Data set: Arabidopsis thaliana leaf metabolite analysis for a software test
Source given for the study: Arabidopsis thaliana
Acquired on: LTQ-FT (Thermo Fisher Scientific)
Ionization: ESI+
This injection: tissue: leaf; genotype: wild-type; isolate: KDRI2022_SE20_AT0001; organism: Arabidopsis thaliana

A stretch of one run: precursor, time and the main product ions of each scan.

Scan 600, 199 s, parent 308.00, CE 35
175.04 : 9
180.21 : 3
201.99 : 27
208.14 : 7
209.13 : 8
244.03 : 93
245.10 : 12
265.98 : 55
279.94 : 100

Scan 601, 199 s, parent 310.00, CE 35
201.98 : 10
204.04 : 19
209.11 : 8
244.04 : 30
245.14 : 13
246.06 : 63
247.07 : 9
267.87 : 63
281.20 : 11
281.97 : 100

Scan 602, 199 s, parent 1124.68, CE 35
994.54 : 5
995.55 : 7
1038.58 : 4
1065.57 : 64
1066.60 : 100
1105.61 : 13
1106.60 : 26

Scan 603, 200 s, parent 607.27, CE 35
363.16 : 8
395.18 : 100
396.30 : 10

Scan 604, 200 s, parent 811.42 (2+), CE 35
666.06 : 14
680.06 : 51
680.96 : 7
722.59 : 14
736.58 : 100
737.40 : 13
788.09 : 18
793.17 : 7
1164.52 : 15
1165.53 : 10

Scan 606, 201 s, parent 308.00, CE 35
175.08 : 8
180.16 : 4
202.03 : 26
208.15 : 8
209.15 : 8
244.06 : 85
245.06 : 12
265.90 : 50
280.01 : 100

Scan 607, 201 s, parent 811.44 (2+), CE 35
666.07 : 13
679.80 : 26
680.49 : 31
722.62 : 14
736.62 : 100
737.45 : 9
788.07 : 17
1065.44 : 7
1164.48 : 16
1165.53 : 11

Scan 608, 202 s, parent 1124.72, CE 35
995.58 : 6
1038.63 : 4
1065.77 : 13
1066.60 : 100
1096.66 : 4
1106.64 : 23

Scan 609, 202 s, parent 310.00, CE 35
177.02 : 7
201.99 : 10
204.02 : 18
209.09 : 7
244.06 : 29
245.08 : 9
246.05 : 59
247.07 : 8
267.93 : 54
281.92 : 100

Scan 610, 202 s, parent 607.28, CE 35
363.18 : 8
395.21 : 100
396.30 : 6
575.18 : 3

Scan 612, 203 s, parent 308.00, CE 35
175.06 : 8
180.19 : 4
202.06 : 31
208.12 : 8
209.20 : 10
238.05 : 3
244.08 : 88
245.14 : 14
265.94 : 53
280.00 : 100

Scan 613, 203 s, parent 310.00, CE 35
202.00 : 12
204.09 : 21
209.13 : 7
244.10 : 33
245.13 : 13
246.08 : 63
247.06 : 7
267.95 : 64
281.02 : 9
281.98 : 100
